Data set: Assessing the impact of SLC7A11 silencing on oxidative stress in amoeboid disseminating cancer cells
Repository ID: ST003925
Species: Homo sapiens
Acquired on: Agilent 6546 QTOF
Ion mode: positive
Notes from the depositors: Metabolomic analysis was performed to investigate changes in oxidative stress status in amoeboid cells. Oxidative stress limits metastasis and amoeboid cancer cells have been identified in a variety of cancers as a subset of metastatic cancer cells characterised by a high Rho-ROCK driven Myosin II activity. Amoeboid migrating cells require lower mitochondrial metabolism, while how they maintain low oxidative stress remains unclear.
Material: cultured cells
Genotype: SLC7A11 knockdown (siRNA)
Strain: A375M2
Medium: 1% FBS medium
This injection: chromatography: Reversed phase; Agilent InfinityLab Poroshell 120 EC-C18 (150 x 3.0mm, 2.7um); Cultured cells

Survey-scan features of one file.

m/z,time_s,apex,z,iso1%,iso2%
371.325,1025,1.1e4,1,34,-
372.309,1025,6.4e3,-,-,-
393.306,1025,6.4e3,1,33,-
468.377,1025,5.8e3,-,-,-
338.259,1026,4.6e3,-,-,-
513.263,1028,9.4e3,1,36,-
304.505,1028,4.8e3,-,-,-
417.354,1029,4.6e3,-,-,-
258.277,1030,2.0e4,1,20,-
380.253,1030,8.6e3,-,-,-
416.349,1030,7.8e3,-,-,-
434.843,1030,5.1e3,-,-,-
287.084,1031,1.3e4,-,-,-
555.378,1031,9.4e3,-,-,-
456.196,1031,7.7e3,-,-,-
1067.781,1031,6.4e3,1,76,38
402.235,1031,5.2e3,-,-,-
484.822,1031,4.9e3,-,-,-
569.360,1032,1.6e4,-,-,-
311.304,1032,1.1e4,-,-,-
118.085,1032,4.7e3,-,-,-
1051.793,1033,2.0e4,1,77,29
319.056,1033,2.0e4,-,-,-
1067.795,1033,6.2e3,1,78,39
898.315,1033,5.4e3,1,56,-
355.243,1033,4.6e3,-,-,-
426.366,1034,2.2e4,1,29,-
448.348,1034,9.4e3,1,38,-
507.195,1035,9.5e3,1,34,-
315.155,1035,6.2e3,-,-,-
423.196,1035,4.7e3,-,-,-
351.193,1036,5.3e3,-,-,-
546.372,1036,4.5e3,-,-,-
412.350,1037,1.3e4,-,-,-
256.298,1037,1.1e4,-,-,-
460.266,1038,1.6e4,1,34,-
119.085,1038,1.1e4,-,-,-
967.583,1038,1.0e4,1,70,35
848.534,1038,9.8e3,1,64,-
432.235,1038,5.3e3,-,-,-
968.605,1038,5.2e3,-,-,-
135.079,1038,4.9e3,-,-,-
281.135,1038,4.9e3,-,-,-
293.293,1039,5.9e3,-,-,-
481.258,1039,4.7e3,1,38,-
473.261,1039,4.7e3,-,-,-
475.322,1041,1.0e4,-,-,-
305.170,1041,6.3e3,-,-,-
359.144,1042,1.5e4,1,25,-
391.326,1042,9.9e3,-,-,-
339.298,1042,5.9e3,-,-,-
369.345,1042,5.3e3,-,-,-
617.244,1043,1.4e4,1,30,-
450.306,1043,5.4e3,-,-,-
948.736,1043,4.6e3,1,69,-
327.176,1044,8.2e3,-,-,-
824.609,1044,6.2e3,1,58,-
540.403,1044,5.5e3,-,-,-
410.372,1044,4.9e3,-,-,-
569.379,1044,4.7e3,-,-,-
329.134,1045,1.8e4,1,20,-
429.185,1045,6.2e3,-,-,-
409.340,1046,1.5e4,1,26,-
1068.780,1046,8.1e3,-,-,-
467.184,1046,4.5e3,-,-,-
256.298,1047,1.1e4,-,-,-
251.123,1047,6.2e3,-,-,-
348.324,1047,4.9e3,-,-,-
305.282,1048,1.1e4,-,-,-
113.059,1048,5.3e3,-,-,-
944.667,1048,5.1e3,-,-,-
433.340,1049,1.7e4,-,-,-
331.166,1049,1.6e4,-,-,-
393.149,1049,1.0e4,1,29,-
339.152,1049,8.5e3,-,-,-
334.308,1049,7.3e3,-,-,-
455.322,1049,5.7e3,-,-,-
167.105,1049,5.6e3,-,-,-
295.188,1049,5.3e3,-,-,-
367.162,1049,4.9e3,-,-,-
269.136,1050,1.5e4,1,18,-
135.080,1050,1.3e4,-,-,-
107.085,1050,1.1e4,-,-,-
163.074,1050,1.1e4,-,-,-
181.121,1050,9.9e3,-,-,-
209.116,1050,7.2e3,-,-,-
345.182,1050,5.5e3,-,-,-
329.227,1051,5.4e3,-,-,-
104.106,1052,9.0e3,-,-,-
359.144,1052,8.1e3,-,-,-
482.358,1052,6.0e3,1,43,-
415.300,1052,5.8e3,1,27,-
371.275,1052,5.4e3,-,-,-
468.305,1053,1.4e4,1,32,-
490.287,1053,1.3e4,1,24,-
529.354,1053,9.9e3,1,45,22
417.141,1054,2.1e4,1,20,-
335.217,1054,7.5e3,-,-,-
337.319,1054,6.5e3,-,-,-
325.094,1054,5.9e3,-,-,-
